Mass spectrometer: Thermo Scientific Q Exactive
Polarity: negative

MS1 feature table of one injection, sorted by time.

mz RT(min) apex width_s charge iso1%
317.175 2.92 1.4e5 5 - -
473.248 2.92 1.2e5 2 - -
477.357 2.92 1.2e5 4 - -
885.548 2.92 9.1e5 4 1 62
171.102 2.92 6.4e5 7 - -
806.496 2.92 2.2e5 4 1 33
127.040 2.92 1.6e5 14 - -
199.097 2.92 1.5e5 7 - -
483.232 2.92 1.5e5 2 - -
160.040 2.92 1.4e5 6 - -
287.150 2.92 1.3e5 7 - -
834.527 2.92 1.2e5 4 - -
301.060 2.92 1.2e5 2 - -
209.045 2.93 4.6e5 5 - -
159.064 2.93 4.1e5 8 - -
243.171 2.93 2.5e5 5 - -
883.532 2.93 2.4e5 4 1 52
409.272 2.93 2.1e5 4 - -
338.012 2.93 2.0e5 9 - -
448.239 2.93 1.4e5 4 - -
157.040 2.93 1.4e5 4 - -
160.076 2.93 1.2e5 3 - -
857.517 2.93 5.7e5 4 1 44
241.039 2.93 5.6e5 4 - -
479.373 2.93 5.5e5 4 1 34
462.232 2.93 3.1e5 8 - -
421.155 2.93 2.0e5 4 - -
311.223 2.93 2.0e5 5 - -
434.200 2.93 1.4e5 5 - -
391.197 2.93 1.3e5 7 - -
427.031 2.93 1.2e5 1 - -
766.537 2.93 1.2e5 1 - -
782.497 2.93 1.2e5 2 - -
467.314 2.94 3.7e5 3 1 29
762.507 2.94 3.5e5 3 1 55
449.173 2.94 2.5e5 4 1 40
436.216 2.94 2.5e5 5 - -
339.145 2.94 2.4e5 5 - -
365.015 2.94 2.0e5 4 - -
738.507 2.94 1.8e5 4 - -
764.522 2.94 1.6e5 3 - -
215.092 2.94 1.3e5 9 - -
277.015 2.94 2.3e5 2 - -
347.207 2.94 2.2e5 7 - -
403.234 2.94 1.4e5 7 - -
206.082 2.95 4.1e5 5 - -
217.062 2.95 1.2e5 3 - -
299.026 2.95 6.4e5 4 - -
166.062 2.95 2.2e5 7 - -
337.215 2.95 1.5e5 4 - -
367.212 2.96 2.8e5 7 - -
160.043 2.96 2.7e5 5 - -
504.242 2.96 1.8e5 6 - -
303.137 2.96 1.4e5 4 - -
300.025 2.96 1.4e5 4 - -
511.703 2.96 1.3e5 4 - -
301.121 2.96 1.3e5 5 - -
305.175 2.96 1.2e5 6 - -
189.067 2.96 1.2e5 5 - -
285.207 2.96 8.7e5 4 - -
331.142 2.96 6.3e5 3 2 32
101.061 2.96 6.0e5 173 - -
345.087 2.96 5.0e5 18 - -
412.216 2.96 4.9e5 6 1 27
411.204 2.96 4.8e5 5 - -
408.184 2.96 4.8e5 5 1 19
662.279 2.96 3.9e5 5 - -
353.013 2.96 3.5e5 4 - -
194.057 2.96 2.1e5 5 - -
333.192 2.96 1.9e5 7 - -
332.151 2.96 1.8e5 3 - -
241.108 2.96 1.7e5 13 - -
369.228 2.96 1.7e5 6 - -
340.174 2.96 1.4e5 3 - -
228.044 2.96 1.4e5 6 - -
355.010 2.96 1.3e5 4 - -
283.050 2.96 1.3e5 5 - -
242.176 2.97 6.5e5 4 - -
451.213 2.97 3.8e5 5 1 31
354.134 2.97 2.6e5 3 - -
384.185 2.97 2.4e5 6 - -
299.186 2.97 2.2e5 5 - -
400.180 2.97 1.9e5 4 - -
99.045 2.97 1.8e5 9 - -
157.087 2.97 1.8e5 16 - -
526.166 2.97 1.7e5 6 - -
295.155 2.97 1.6e5 8 - -
231.123 2.97 1.5e5 4 - -
353.137 2.97 1.3e5 5 - -
97.066 2.97 1.2e5 6 - -
243.160 2.97 1.2e5 4 - -
85.029 2.97 2.4e5 7 - -
524.657 2.97 2.4e5 5 2 48
225.007 2.97 2.2e5 7 - -
477.282 2.97 2.0e5 5 - -
428.211 2.97 1.8e5 5 - -
315.181 2.97 1.7e5 5 - -
319.027 2.97 1.7e5 8 - -
537.664 2.97 1.7e5 6 - -
283.191 2.97 1.4e5 5 - -
309.207 2.97 1.3e5 4 - -
117.056 2.97 1.3e5 13 - -
343.142 2.97 1.2e5 3 - -
618.341 2.97 1.2e5 4 - -
317.161 2.98 8.0e5 5 1 17
427.169 2.98 7.3e5 5 1 28
478.294 2.98 6.3e5 6 1 25
319.176 2.98 5.7e5 5 - -
628.360 2.98 5.3e5 5 1 39
167.061 2.98 5.0e5 5 - -
87.045 2.98 3.8e5 208 - -
544.268 2.98 2.9e5 6 - -
620.334 2.98 2.8e5 6 1 55
645.304 2.98 2.2e5 5 - -
463.290 2.98 2.2e5 5 - -
933.532 2.98 2.0e5 6 - -
437.267 2.98 1.6e5 8 - -
286.210 2.98 1.6e5 4 - -
313.166 2.98 1.5e5 7 - -
341.137 2.98 1.5e5 5 - -
273.171 2.98 1.3e5 5 - -
440.163 2.98 1.2e5 5 - -
522.252 2.98 1.2e5 6 - -
709.275 2.98 1.2e5 4 - -
595.288 2.98 7.9e5 5 1 34
568.361 2.98 6.6e5 5 1 35
508.340 2.98 6.4e5 6 - -
632.300 2.98 5.8e5 6 1 35
568.267 2.98 4.4e5 6 1 37
531.282 2.98 3.7e5 5 - -
146.028 2.98 2.4e5 5 - -
697.355 2.98 1.5e5 7 - -
363.202 2.98 1.4e5 5 - -
271.191 2.98 1.4e5 4 - -
951.543 2.98 1.4e5 5 - -
343.177 2.98 1.3e5 5 - -
570.340 2.98 1.2e5 3 - -
245.093 2.98 1.2e5 7 - -
399.679 2.98 1.2e5 2 - -
588.330 2.98 1.2e5 5 - -
305.160 2.99 7.2e5 6 - -
174.056 2.99 6.4e5 5 - -
643.288 2.99 5.3e5 5 1 44
181.077 2.99 4.7e5 4 - -
257.176 2.99 4.0e5 4 - -
571.288 2.99 3.6e5 5 1 29
331.176 2.99 3.6e5 6 - -
285.126 2.99 3.3e5 6 - -
180.078 2.99 3.1e5 17 - -
663.291 2.99 3.0e5 5 1 39
540.330 2.99 2.6e5 5 - -
496.267 2.99 2.4e5 6 - -
178.051 2.99 2.3e5 7 - -
552.330 2.99 2.1e5 5 - -
315.145 2.99 2.1e5 6 - -
426.196 2.99 2.0e5 6 - -
377.218 2.99 1.9e5 5 - -
596.392 2.99 1.8e5 5 - -
361.181 2.99 1.8e5 3 - -
513.664 2.99 1.7e5 2 - -
606.377 2.99 1.7e5 5 - -
291.145 2.99 1.6e5 6 - -
454.111 2.99 1.3e5 6 - -
506.324 2.99 1.3e5 5 - -
255.141 2.99 1.3e5 4 - -
935.546 2.99 1.2e5 6 - -
172.098 3.00 8.7e5 5 1 11
476.278 3.00 7.5e5 6 - -
462.286 3.00 6.1e5 6 - -
158.082 3.00 4.0e5 5 - -
604.298 3.00 3.9e5 6 1 34
231.077 3.00 2.8e5 11 - -
498.264 3.00 2.7e5 6 1 36
307.112 3.00 2.5e5 6 - -
888.573 3.00 2.0e5 8 - -
634.317 3.00 1.9e5 6 - -
409.236 3.00 1.9e5 6 - -
485.091 3.00 1.8e5 4 - -
200.050 3.00 1.8e5 8 - -
605.326 3.00 1.8e5 6 - -
474.147 3.00 1.7e5 5 - -
842.542 3.00 1.6e5 2 - -
488.091 3.00 1.5e5 6 - -
277.144 3.00 1.5e5 4 - -
576.286 3.00 1.3e5 5 - -
814.516 3.00 1.3e5 7 - -
680.414 3.00 1.3e5 5 - -
262.041 3.00 1.2e5 15 - -
457.235 3.00 1.2e5 7 - -
190.051 3.00 3.5e5 6 - -
303.145 3.00 3.3e5 10 - -
171.056 3.00 2.7e5 11 - -
99.008 3.00 2.1e5 4 - -
608.300 3.00 1.6e5 4 - -
160.059 3.00 1.6e5 7 - -
245.139 3.00 1.3e5 4 - -
598.372 3.00 1.2e5 5 - -
603.307 3.01 4.9e5 6 - -
528.309 3.01 3.6e5 5 1 41
544.317 3.01 2.9e5 5 1 30
504.310 3.01 2.1e5 6 - -
433.235 3.01 1.8e5 5 - -
622.306 3.01 1.2e5 5 - -
604.323 3.01 4.2e5 7 - -
525.664 3.01 2.8e5 5 - -
597.305 3.01 1.9e5 5 - -
509.344 3.01 1.8e5 6 - -
501.665 3.01 1.2e5 5 - -
258.055 3.02 9.6e5 15 - -
584.356 3.02 7.4e5 7 1 31
294.032 3.02 4.1e5 14 - -
335.171 3.02 3.6e5 7 - -
260.044 3.02 3.3e5 16 - -
841.534 3.02 2.4e5 9 - -
286.050 3.02 2.2e5 15 - -
838.559 3.02 1.7e5 7 - -
242.103 3.02 1.6e5 13 - -
534.305 3.02 1.6e5 4 - -
296.029 3.02 1.4e5 12 - -
147.066 3.02 8.1e5 10 - -
864.529 3.02 1.2e5 7 1 61
398.104 3.03 1.8e5 12 - -
98.967 3.04 2.6e5 34 - -
98.025 3.04 3.8e5 25 - -
103.040 3.04 2.5e5 10 - -
225.071 3.04 2.0e5 16 - -
143.071 3.04 1.7e5 26 - -
842.532 3.04 1.5e5 6 - -
134.047 3.05 7.2e5 49 - -
273.066 3.05 4.3e5 21 - -
515.102 3.05 3.6e5 8 - -
309.043 3.05 2.8e5 10 - -
248.034 3.05 1.3e5 6 - -
130.087 3.05 7.0e5 41 - -
96.970 3.05 5.8e5 35 - -
274.050 3.05 1.2e5 14 - -
261.055 3.06 5.0e5 23 - -
518.101 3.06 2.5e5 8 - -
341.032 3.06 2.4e5 26 - -
96.960 3.06 1.5e5 28 - -
226.083 3.06 1.4e5 21 - -
300.067 3.07 1.4e5 16 - -
115.003 3.07 1.3e5 34 - -
179.038 3.08 9.0e5 84 - -
105.989 3.09 2.2e5 11 - -
272.034 3.09 2.2e5 19 - -
116.972 3.09 1.6e5 40 - -
116.071 3.09 3.3e5 39 - -
225.051 3.10 1.8e5 26 - -
166.018 3.10 1.7e5 33 - -
155.865 3.10 1.4e5 7 - -
305.056 3.11 3.6e5 26 - -
227.067 3.11 1.3e5 35 - -
153.868 3.11 2.0e5 8 - -
160.842 3.12 9.4e5 5 - -
162.839 3.12 8.9e5 5 - -
199.805 3.12 8.1e5 5 - -
75.008 3.12 5.7e5 45 - -
164.836 3.12 3.0e5 5 - -
130.957 3.12 1.6e5 40 - -
201.802 3.12 1.5e5 5 - -
371.104 3.12 1.4e5 33 - -
196.994 3.12 1.4e5 24 - -
259.039 3.12 1.4e5 19 - -
221.030 3.12 1.3e5 36 - -
220.971 3.12 1.2e5 20 - -
293.028 3.12 3.1e5 8 - -
175.001 3.13 3.5e5 37 - -
304.107 3.13 1.2e5 13 - -
256.039 3.14 2.1e5 19 - -
250.019 3.14 1.9e5 28 - -
252.978 3.14 1.8e5 11 - -
153.981 3.15 3.4e5 42 - -
265.037 3.15 1.8e5 39 - -
173.004 3.15 8.7e5 39 - -
136.891 3.15 7.5e5 24 - -
132.900 3.16 1.2e5 22 - -
110.976 3.17 7.6e5 27 - -
249.027 3.17 3.7e5 30 - -
135.894 3.17 2.8e5 27 - -
94.925 3.19 8.0e5 45 - -
314.975 3.20 1.7e5 21 - -
278.975 3.20 1.7e5 40 - -
239.013 3.20 1.5e5 26 - -
182.046 3.20 1.4e5 29 - -
276.978 3.21 3.9e5 40 - -
95.952 3.21 1.5e5 20 - -
216.981 3.30 6.4e5 24 - -
197.808 3.38 4.1e5 2 - -
195.811 3.38 2.9e5 2 - -
162.839 3.38 2.6e5 2 - -
160.842 3.38 2.5e5 2 - -
199.805 3.38 1.8e5 3 - -
816.530 3.38 8.9e5 23 1 51
841.578 3.38 8.5e5 18 - -
840.531 3.38 4.6e5 23 - -
865.578 3.38 4.2e5 33 - -
792.531 3.38 3.6e5 23 - -
892.606 3.39 1.2e5 19 1 60
819.528 3.41 1.4e5 22 - -
816.575 3.41 7.1e5 15 1 49
868.605 3.41 4.4e5 18 - -
554.346 3.41 3.9e5 13 1 30
844.561 3.41 2.6e5 22 1 45
867.593 3.41 1.8e5 16 - -
864.574 3.43 8.2e5 23 - -
866.589 3.43 3.6e5 19 - -
842.585 3.43 2.8e5 15 - -
869.609 3.43 2.5e5 17 - -
842.546 3.43 2.2e5 19 - -
793.534 3.43 1.9e5 19 1 66
578.346 3.47 1.5e5 11 1 35
241.012 3.48 1.4e5 10 - -
156.991 3.48 1.2e5 44 - -
195.811 3.49 7.6e5 1 - -
199.805 3.49 5.1e5 1 - -
242.078 3.49 1.3e5 34 - -
241.073 3.49 4.2e5 6 - -
218.103 3.49 3.0e5 16 1 14
313.099 3.49 2.0e5 18 - -
233.002 3.49 1.7e5 19 - -
108.996 3.50 1.8e5 38 - -
95.025 3.51 8.0e5 38 1 5
250.981 3.53 4.7e5 11 - -
295.025 3.53 1.2e5 10 - -
208.934 3.56 5.1e5 12 - -
210.931 3.56 2.0e5 12 - -
96.922 3.56 1.5e5 44 - -
172.958 3.58 1.5e5 40 - -
204.043 3.59 1.4e5 25 - -
128.999 3.60 2.7e5 31 - -
330.919 3.60 1.7e5 19 1 27
225.026 3.60 1.2e5 16 - -
130.996 3.69 1.8e5 31 - -
127.076 3.73 2.3e5 20 1 9
292.622 3.74 1.7e5 16 - -
286.622 3.75 1.4e5 19 2 36
119.976 3.78 2.3e5 51 - -
157.996 3.79 1.4e5 5 - -
158.123 3.81 1.2e5 9 - -
279.614 3.83 6.4e5 23 2 30
138.875 3.88 1.3e5 37 - -
136.877 3.88 1.2e5 35 - -
135.971 3.89 3.1e5 75 - -
145.048 3.92 2.2e5 35 - -
280.622 3.92 2.1e5 19 - -
221.104 3.94 1.4e5 38 - -
157.998 3.95 1.5e5 6 - -
158.126 3.96 1.4e5 6 - -
130.066 3.97 3.1e5 32 - -
248.080 3.98 1.3e5 15 - -
270.928 3.99 1.2e5 20 - -
186.103 4.00 6.1e5 140 - -
157.996 4.00 1.4e5 4 - -
208.986 4.01 2.2e5 23 - -
158.123 4.01 1.2e5 5 - -
241.217 4.01 1.2e5 13 - -
135.045 4.02 4.9e5 50 - -
157.999 4.02 1.2e5 4 - -
83.025 4.02 4.1e5 36 - -
160.040 4.02 1.6e5 36 - -
227.201 4.04 3.4e5 13 1 18
447.134 4.04 2.2e5 9 1 22
331.149 4.08 2.4e5 12 - -
199.035 4.08 1.2e5 40 - -
329.152 4.08 7.0e5 12 - -
268.930 4.08 1.2e5 19 - -
236.105 4.11 2.5e5 11 1 16
221.154 4.11 1.8e5 11 1 16
161.009 4.12 6.2e5 26 1 7
253.123 4.12 1.4e5 10 1 21
330.156 4.12 1.4e5 11 - -
112.985 4.12 1.2e5 105 - -
197.038 4.12 1.2e5 39 - -
531.299 4.14 1.4e5 14 - -
199.170 4.15 4.7e5 17 1 13
295.609 4.16 3.8e5 17 2 30
185.154 4.16 1.2e5 18 - -
159.030 4.17 4.3e5 17 1 6
242.122 4.17 2.4e5 7 1 17
223.997 4.18 4.4e5 13 - -
244.137 4.18 2.6e5 7 1 15
225.994 4.21 1.5e5 13 - -
171.139 4.21 4.9e5 17 - -
190.014 4.21 3.1e5 19 - -
118.001 4.21 2.6e5 210 - -
264.008 4.21 1.9e5 23 - -
106.041 4.21 1.6e5 11 - -
235.181 4.21 1.3e5 9 - -
287.612 4.22 1.8e5 19 2 29
172.040 4.22 6.1e5 14 - -
155.108 4.24 1.3e5 7 - -
107.050 4.24 1.3e5 14 - -
116.004 4.26 3.9e5 211 - -
179.035 4.26 3.7e5 10 1 13
145.040 4.26 1.5e5 15 - -
273.034 4.26 1.2e5 11 - -
417.231 4.26 2.2e5 7 1 22
177.040 4.28 3.1e5 11 - -
192.049 4.28 1.9e5 7 1 11
